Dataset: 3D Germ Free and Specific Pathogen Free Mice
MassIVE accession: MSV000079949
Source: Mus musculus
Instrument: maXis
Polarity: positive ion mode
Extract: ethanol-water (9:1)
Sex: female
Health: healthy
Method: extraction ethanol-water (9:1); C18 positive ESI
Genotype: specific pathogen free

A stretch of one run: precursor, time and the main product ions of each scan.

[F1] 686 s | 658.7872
Mass | Relative intensity
----- | -----
137.162 | 1107
152.150 | 1107
208.226 | 1306
227.053 | 1306
242.270 | 1216
311.365 | 1488
317.312 | 1125
432.424 | 1506
437.413 | 1180
475.500 | 1125
477.527 | 1942
481.174 | 1271
656.771 | 9999
658.786 | 3701

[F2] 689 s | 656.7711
Mass | Relative intensity
----- | -----
80.983 | 1110
165.002 | 1141
225.172 | 1695
264.240 | 1125
288.357 | 1268
293.308 | 1537
339.100 | 1141
477.528 | 2505
486.575 | 1141
544.601 | 3535
545.600 | 2219
546.607 | 1457
640.840 | 1125
656.769 | 9999

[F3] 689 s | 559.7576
Mass | Relative intensity
----- | -----
191.112 | 1742
277.239 | 1769
299.929 | 2163
301.091 | 1854
316.349 | 1883
323.121 | 1798
337.304 | 2556
371.322 | 1883
447.546 | 1939
449.480 | 5648
450.486 | 2275
557.683 | 3035
557.731 | 3653
559.761 | 9999

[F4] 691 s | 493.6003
Mass | Relative intensity
----- | -----
80.983 | 695
93.113 | 631
128.116 | 577
184.972 | 595
207.185 | 604
223.233 | 1055
227.052 | 568
253.950 | 586
269.253 | 3498
270.251 | 577
381.426 | 9999
382.436 | 3056
439.398 | 577
493.600 | 8593

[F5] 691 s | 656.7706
Mass | Relative intensity
----- | -----
134.167 | 649
197.172 | 1217
225.175 | 1478
262.303 | 757
264.238 | 812
386.767 | 649
432.418 | 739
434.437 | 829
477.521 | 983
544.599 | 3877
545.597 | 3254
546.612 | 2228
547.632 | 1334
656.772 | 9999

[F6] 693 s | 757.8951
Mass | Relative intensity
----- | -----
87.083 | 1666
184.995 | 1294
199.097 | 1426
203.217 | 1382
255.320 | 1272
262.071 | 1492
417.431 | 1272
446.490 | 1272
553.124 | 1294
592.689 | 1294
663.790 | 1404
753.916 | 1710
754.902 | 3310
757.899 | 9999

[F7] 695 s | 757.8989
Mass | Relative intensity
----- | -----
174.933 | 1688
175.209 | 1157
249.188 | 1366
303.274 | 1252
373.420 | 1499
382.324 | 1310
388.374 | 1252
394.404 | 1366
605.678 | 1423
688.778 | 1214
754.905 | 2712
755.776 | 1252
755.850 | 1196
757.898 | 9999

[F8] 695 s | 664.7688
Mass | Relative intensity
----- | -----
161.131 | 927
181.165 | 941
225.175 | 4016
226.176 | 1383
227.190 | 1889
489.530 | 702
491.539 | 899
549.577 | 2015
550.580 | 1538
603.722 | 1172
660.782 | 674
661.751 | 9999
662.758 | 6699
664.767 | 3020

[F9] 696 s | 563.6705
Mass | Relative intensity
----- | -----
98.969 | 788
135.060 | 882
168.098 | 737
227.046 | 654
356.357 | 654
451.495 | 1037
452.505 | 903
481.412 | 705
493.594 | 851
515.540 | 1172
560.642 | 1131
560.757 | 944
561.563 | 1328
563.672 | 9999

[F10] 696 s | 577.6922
Mass | Relative intensity
----- | -----
135.115 | 1387
136.179 | 1220
141.153 | 1257
149.194 | 1220
159.036 | 1775
207.264 | 3069
217.022 | 1516
253.287 | 2697
269.284 | 1848
509.804 | 1349
514.614 | 1276
574.621 | 1238
575.674 | 3069
577.690 | 9999

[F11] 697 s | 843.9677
Mass | Relative intensity
----- | -----
305.282 | 582
341.346 | 412
346.310 | 469
435.470 | 673
659.812 | 463
671.710 | 435
671.749 | 429
761.931 | 808
783.922 | 1763
784.927 | 463
785.932 | 1062
840.500 | 429
841.958 | 520
843.969 | 9999

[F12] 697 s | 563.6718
Mass | Relative intensity
----- | -----
149.003 | 2020
159.037 | 2575
190.985 | 1439
200.943 | 1465
226.995 | 1413
254.093 | 1490
255.162 | 1616
304.186 | 1515
437.861 | 1692
451.497 | 5605
560.624 | 2854
560.760 | 1742
561.565 | 6035
563.670 | 9999

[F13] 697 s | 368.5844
Mass | Relative intensity
----- | -----
82.987 | 9413
135.167 | 9999
140.131 | 9560
140.964 | 8383
142.976 | 7060
162.977 | 8383
184.969 | 8676
185.199 | 7499
185.965 | 8529
195.190 | 7206
221.283 | 7206
229.238 | 8529
325.351 | 6913
328.367 | 9413

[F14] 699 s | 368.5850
Mass | Relative intensity
----- | -----
80.986 | 4672
158.170 | 3803
184.971 | 9999
185.998 | 4565
222.073 | 5654
224.974 | 7392
232.110 | 6523
247.891 | 5219
260.086 | 3803
265.206 | 8261
280.103 | 5761
301.307 | 3479
308.993 | 4130
326.334 | 2610

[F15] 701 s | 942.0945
Mass | Relative intensity
----- | -----
80.986 | 1460
149.024 | 1593
215.249 | 1394
401.069 | 1327
428.022 | 1504
442.022 | 1372
531.735 | 1372
645.774 | 1350
658.790 | 3008
697.529 | 1305
703.871 | 1305
780.024 | 1283
939.094 | 1836
942.091 | 9999

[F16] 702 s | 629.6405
Mass | Relative intensity
----- | -----
82.984 | 820
176.141 | 697
217.015 | 1271
223.074 | 765
244.940 | 710
351.291 | 779
406.489 | 929
505.099 | 738
545.586 | 710
553.566 | 833
585.770 | 901
612.782 | 806
625.904 | 724
629.639 | 9999

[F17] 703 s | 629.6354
Mass | Relative intensity
----- | -----
133.042 | 924
200.111 | 774
206.977 | 886
227.045 | 1149
236.002 | 724
261.215 | 712
265.305 | 699
271.035 | 712
405.267 | 824
452.478 | 712
469.561 | 774
626.902 | 699
627.684 | 724
629.636 | 9999

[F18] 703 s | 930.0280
Mass | Relative intensity
----- | -----
151.917 | 564
206.221 | 564
283.289 | 682
391.375 | 591
476.503 | 573
533.651 | 618
581.259 | 654
627.191 | 654
677.796 | 682
758.348 | 573
869.980 | 1045
870.991 | 982
927.058 | 673
930.031 | 9999

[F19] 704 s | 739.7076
Mass | Relative intensity
----- | -----
181.088 | 1218
270.006 | 1235
288.181 | 1252
289.319 | 1339
306.207 | 1426
308.208 | 1356
575.542 | 9999
576.548 | 5947
577.543 | 1426
735.603 | 1809
735.636 | 1356
736.597 | 2851
736.639 | 2121
739.712 | 9110

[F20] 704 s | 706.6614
Mass | Relative intensity
----- | -----
101.091 | 1565
123.140 | 1393
200.161 | 1393
258.710 | 1393
389.328 | 1412
409.851 | 1393
438.371 | 1850
475.381 | 1850
549.507 | 1527
551.531 | 1640
663.588 | 2213
703.666 | 1698
705.135 | 1450
706.666 | 9999

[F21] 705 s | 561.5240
Mass | Relative intensity
----- | -----
80.968 | 1400
217.123 | 1267
256.323 | 1333
273.026 | 1888
310.368 | 1533
324.255 | 1888
337.241 | 1333
371.274 | 1333
449.375 | 1977
504.391 | 1466
559.491 | 9999
559.634 | 7509
559.702 | 1378
561.517 | 6088

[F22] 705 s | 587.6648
Mass | Relative intensity
----- | -----
123.076 | 2038
146.135 | 1736
163.023 | 1929
170.828 | 2038
182.004 | 1736
218.135 | 1763
247.220 | 2066
302.211 | 1791
329.152 | 1791
339.255 | 1598
355.097 | 1874
407.207 | 1708
417.416 | 1736
587.665 | 9999

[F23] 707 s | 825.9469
Mass | Relative intensity
----- | -----
176.173 | 1141
339.266 | 1390
345.366 | 6274
346.370 | 1533
388.411 | 3083
389.371 | 2478
407.379 | 1194
420.962 | 1141
475.166 | 1409
477.523 | 1230
563.055 | 1141
653.721 | 1728
766.900 | 1301
825.946 | 9999

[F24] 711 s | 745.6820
Mass | Relative intensity
----- | -----
87.063 | 1687
96.943 | 1312
227.005 | 1417
255.217 | 1999
307.251 | 1792
309.195 | 1813
325.284 | 1417
341.207 | 1374
409.298 | 1312
530.457 | 1562
688.663 | 2624
701.567 | 1500
743.689 | 2312
745.681 | 9999

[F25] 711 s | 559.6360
Mass | Relative intensity
----- | -----
84.066 | 3256
121.009 | 3486
122.967 | 3199
135.035 | 4227
147.108 | 3086
233.907 | 4512
354.226 | 3999
371.325 | 3429
381.220 | 3542
501.500 | 3256
515.418 | 6398
554.178 | 4342
557.575 | 3999
559.637 | 9999

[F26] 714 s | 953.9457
Mass | Relative intensity
----- | -----
397.329 | 1775
563.465 | 9999
564.469 | 3044
619.555 | 7343
620.559 | 1498
621.552 | 1302
675.638 | 6972
676.644 | 1954
729.598 | 2834
730.608 | 3452
731.720 | 4087
732.726 | 2101
841.773 | 1433
951.036 | 2198

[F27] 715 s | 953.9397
Mass | Relative intensity
----- | -----
415.349 | 1996
563.467 | 9999
564.467 | 6987
565.475 | 3034
619.552 | 4292
620.553 | 2954
675.637 | 9140
676.641 | 5229
729.597 | 2634
730.598 | 2634
731.725 | 4052
732.729 | 3933
767.666 | 1637
950.023 | 2315

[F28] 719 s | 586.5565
Mass | Relative intensity
----- | -----
220.151 | 1362
359.264 | 1153
417.379 | 1090
418.332 | 2159
429.818 | 1467
474.408 | 9999
474.491 | 1321
475.413 | 3564
478.366 | 1153
530.479 | 1300
531.490 | 2306
566.462 | 1174
575.941 | 1488
586.562 | 2474

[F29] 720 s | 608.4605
Mass | Relative intensity
----- | -----
80.956 | 214
113.084 | 214
185.128 | 230
213.143 | 234
320.905 | 210
341.241 | 258
442.977 | 214
448.807 | 242
476.386 | 274
479.106 | 329
544.614 | 262
605.431 | 297
605.530 | 432
608.460 | 9999

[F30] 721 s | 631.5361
Mass | Relative intensity
----- | -----
87.058 | 1704
240.969 | 1379
418.285 | 1420
437.210 | 1521
474.349 | 7685
475.350 | 3569
476.343 | 1603
530.411 | 5214
531.416 | 5336
575.453 | 1339
586.479 | 9999
586.566 | 1643
587.478 | 2900
629.583 | 1297

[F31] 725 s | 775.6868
Mass | Relative intensity
----- | -----
91.001 | 1410
208.943 | 1344
216.973 | 1322
226.999 | 1916
233.159 | 1344
265.122 | 3391
275.874 | 1322
343.217 | 1322
367.376 | 1388
441.171 | 1608
481.928 | 1366
527.444 | 1454
609.658 | 1388
775.691 | 9999

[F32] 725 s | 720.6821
Mass | Relative intensity
----- | -----
200.169 | 1765
206.929 | 1426
214.197 | 1471
215.190 | 2014
216.969 | 2693
237.211 | 2171
287.741 | 1810
299.029 | 1516
313.287 | 1493
327.239 | 1900
415.962 | 1471
450.819 | 1765
466.401 | 1561
720.684 | 9999

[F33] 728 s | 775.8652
Mass | Relative intensity
----- | -----
138.157 | 1598
140.134 | 1426
200.209 | 1620
229.243 | 1382
240.248 | 1490
244.293 | 1684
268.970 | 1662
343.029 | 1446
415.210 | 1468
455.307 | 1642
496.051 | 1426
665.707 | 1620
772.890 | 2462
775.864 | 9999

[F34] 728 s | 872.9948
Mass | Relative intensity
----- | -----
87.082 | 1286
159.206 | 1328
188.172 | 1266
203.218 | 1369
206.982 | 1245
217.014 | 1390
325.263 | 1930
353.422 | 1245
362.318 | 1245
389.474 | 1328
420.382 | 2075
510.561 | 1349
870.985 | 2988
872.994 | 9999

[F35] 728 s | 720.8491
Mass | Relative intensity
----- | -----
217.018 | 2656
229.243 | 1800
278.261 | 2741
371.319 | 1743
384.335 | 1800
385.408 | 1828
423.950 | 1714
441.130 | 1714
452.497 | 2771
530.519 | 2229
549.615 | 2544
608.682 | 4172
717.837 | 2544
720.844 | 9999

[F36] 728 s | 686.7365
Mass | Relative intensity
----- | -----
88.086 | 4298
135.082 | 4519
213.194 | 4298
216.165 | 4371
222.185 | 5332
330.997 | 4519
405.103 | 4371
417.417 | 5036
431.274 | 4371
469.557 | 4963
519.282 | 4371
643.692 | 4371
684.751 | 7780
686.726 | 9999

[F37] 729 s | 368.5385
Mass | Relative intensity
----- | -----
86.122 | 6620
121.138 | 7568
133.128 | 7568
163.046 | 5268
173.146 | 4729
197.927 | 4865
243.019 | 9999
251.239 | 5673
275.165 | 5405
295.763 | 3784
301.232 | 4865
311.188 | 5268

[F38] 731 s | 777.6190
Mass | Relative intensity
----- | -----
106.037 | 1313
267.112 | 1937
310.943 | 1215
391.303 | 2168
409.310 | 1313
505.038 | 1330
521.436 | 3645
638.214 | 1248
665.517 | 1248
717.576 | 1626
774.954 | 1248
775.604 | 5663
775.939 | 1379
777.617 | 9999

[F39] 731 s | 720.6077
Mass | Relative intensity
----- | -----
145.105 | 1839
272.223 | 1947
302.044 | 1839
324.175 | 2186
453.336 | 2561
454.355 | 1893
475.433 | 1866
496.348 | 1866
515.447 | 1920
548.441 | 2213
565.476 | 3786
607.446 | 1999
608.477 | 3625
720.608 | 9999

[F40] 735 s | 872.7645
Mass | Relative intensity
----- | -----
185.119 | 569
216.960 | 621
226.986 | 883
235.953 | 546
251.780 | 584
330.993 | 524
421.274 | 614
507.965 | 561
644.555 | 763
644.585 | 778
812.743 | 614
813.730 | 711
870.753 | 2724
872.769 | 9999

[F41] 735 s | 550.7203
Mass | Relative intensity
----- | -----
90.992 | 1170
139.113 | 1170
150.020 | 1214
157.147 | 1346
169.034 | 1390
193.060 | 1302
227.984 | 1258
228.957 | 1346
318.711 | 1192
325.060 | 1258
373.228 | 1390
433.028 | 1611
481.097 | 1346
550.719 | 9999

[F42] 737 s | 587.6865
Mass | Relative intensity
----- | -----
80.969 | 1948
91.001 | 2325
123.124 | 1628
216.974 | 2673
227.008 | 2005
228.006 | 1656
316.940 | 1831
372.249 | 1860
372.902 | 1831
413.367 | 1599
517.436 | 1686
522.418 | 1948
585.579 | 2239
587.687 | 9999

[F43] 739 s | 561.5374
Mass | Relative intensity
----- | -----
91.015 | 1058
123.166 | 839
135.056 | 1251
205.124 | 903
222.254 | 826
245.227 | 761
252.974 | 851
287.095 | 878
287.240 | 761
325.061 | 800
515.518 | 2270
559.586 | 1496
559.727 | 9999
561.535 | 5004

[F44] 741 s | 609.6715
Mass | Relative intensity
----- | -----
108.015 | 1282
159.032 | 984
200.219 | 1110
206.991 | 1094
234.278 | 1141
269.122 | 1094
301.259 | 1031
370.391 | 1282
415.204 | 984
476.508 | 1031
599.776 | 1000
606.681 | 1172
607.786 | 1266
609.670 | 9999

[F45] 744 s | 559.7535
Mass | Relative intensity
----- | -----
105.040 | 1418
179.074 | 1601
227.020 | 1396
227.054 | 2174
287.203 | 1418
312.032 | 1465
323.291 | 1556
385.145 | 1396
506.739 | 1784
512.605 | 1670
515.531 | 1373
534.197 | 2059
557.673 | 3249
559.753 | 9999

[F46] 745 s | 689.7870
Mass | Relative intensity
----- | -----
147.138 | 683
203.116 | 600
217.017 | 886
240.160 | 600
242.911 | 591
242.973 | 655
365.391 | 655
385.015 | 720
465.437 | 619
484.352 | 609
577.615 | 1958
641.808 | 628
686.730 | 1053
689.784 | 9999

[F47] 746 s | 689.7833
Mass | Relative intensity
----- | -----
91.014 | 417
133.146 | 411
157.196 | 435
198.985 | 429
217.017 | 448
227.040 | 613
253.002 | 429
285.078 | 429
313.119 | 429
465.437 | 1422
577.608 | 1797
578.613 | 1612
687.800 | 466
689.783 | 9999

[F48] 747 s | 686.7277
Mass | Relative intensity
----- | -----
121.123 | 2988
149.127 | 2776
193.133 | 4128
215.030 | 2597
216.271 | 2597
221.136 | 2846
227.043 | 4057
239.156 | 9999
240.168 | 2563
257.174 | 2313
577.610 | 9784
578.625 | 3630
683.723 | 3950
686.725 | 8612

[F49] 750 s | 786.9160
Mass | Relative intensity
----- | -----
78.001 | 880
125.135 | 867
163.072 | 1053
203.224 | 973
219.017 | 1000
227.052 | 933
259.231 | 880
304.130 | 867
353.051 | 960
506.533 | 1333
678.803 | 893
754.836 | 867
784.908 | 3825
786.916 | 9999

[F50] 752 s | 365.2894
Mass | Relative intensity
----- | -----
133.164 | 7460
154.065 | 7314
159.035 | 6118
160.115 | 5971
162.120 | 9848
165.199 | 9252
171.035 | 8359
175.113 | 6567
184.970 | 6118
200.944 | 7016
221.142 | 9999
227.062 | 8803
249.726 | 8061
348.323 | 8656

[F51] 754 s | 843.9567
Mass | Relative intensity
----- | -----
99.126 | 1490
215.261 | 1642
217.017 | 1727
229.245 | 1642
279.072 | 1555
287.309 | 1468
346.301 | 1468
756.998 | 1533
762.921 | 1662
772.887 | 1727
783.918 | 2246
784.908 | 2375
786.919 | 2159
843.962 | 9999

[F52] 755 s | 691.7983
Mass | Relative intensity
----- | -----
190.979 | 261
401.134 | 268
465.449 | 304
467.453 | 261
475.655 | 290
577.611 | 742
578.612 | 498
579.625 | 561
580.638 | 671
580.707 | 297
688.809 | 318
689.784 | 5966
689.884 | 311
691.798 | 9999

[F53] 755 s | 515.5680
Mass | Relative intensity
----- | -----
82.985 | 1216
176.144 | 1216
181.164 | 1471
185.970 | 1000
203.172 | 1294
227.051 | 1588
317.266 | 961
319.942 | 1137
336.944 | 1196
349.400 | 1117
471.479 | 1157
513.402 | 1157
513.617 | 1666
515.567 | 9999

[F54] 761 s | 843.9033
Mass | Relative intensity
----- | -----
157.179 | 2262
163.167 | 1349
185.197 | 1286
205.122 | 1494
227.034 | 1307
235.246 | 1826
329.401 | 1266
336.238 | 1369
338.140 | 1369
613.741 | 1411
615.797 | 1369
783.857 | 2883
784.858 | 1598
843.906 | 9999

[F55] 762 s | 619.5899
Mass | Relative intensity
----- | -----
211.087 | 1523
213.024 | 1643
273.190 | 1691
276.195 | 1452
301.245 | 1643
337.055 | 1452
384.373 | 1833
521.144 | 1523
543.570 | 1595
573.596 | 1452
616.797 | 2047
617.614 | 1523
617.692 | 1571
619.586 | 9999

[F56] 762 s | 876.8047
Mass | Relative intensity
----- | -----
144.149 | 890
203.167 | 890
247.889 | 1039
262.207 | 1202
466.824 | 905
571.177 | 905
795.348 | 1023
816.752 | 994
864.647 | 905
872.803 | 2047
873.632 | 1023
873.812 | 4333
874.804 | 2359
876.800 | 9999

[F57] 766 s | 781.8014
Mass | Relative intensity
----- | -----
117.119 | 3906
135.035 | 4687
169.086 | 5117
226.996 | 6015
274.198 | 4726
290.202 | 7109
316.194 | 3984
318.200 | 5937
336.218 | 9101
392.297 | 4101
466.386 | 3398
521.505 | 9999
735.747 | 6132
779.665 | 4023

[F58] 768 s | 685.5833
Mass | Relative intensity
----- | -----
149.128 | 1435
158.994 | 1481
216.973 | 2164
221.187 | 1457
239.111 | 2027
241.126 | 4167
242.130 | 1754
259.136 | 1572
315.214 | 2551
325.204 | 1594
553.463 | 1572
577.501 | 3393
683.565 | 2004
685.581 | 9999

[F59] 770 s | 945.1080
Mass | Relative intensity
----- | -----
117.142 | 4544
157.193 | 3795
196.950 | 3368
200.212 | 4703
249.997 | 4278
285.071 | 3314
300.756 | 4008
408.861 | 3368
542.302 | 3260
759.719 | 3368
777.872 | 3421
831.353 | 3849
942.007 | 5718
945.099 | 9999

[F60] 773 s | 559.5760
Mass | Relative intensity
----- | -----
90.986 | 3008
149.167 | 1337
190.925 | 1426
203.146 | 1426
226.984 | 1515
258.941 | 1448
309.850 | 1604
341.229 | 1559
418.307 | 1492
431.728 | 1648
515.368 | 1782
529.484 | 1291
536.432 | 1402
559.576 | 9999
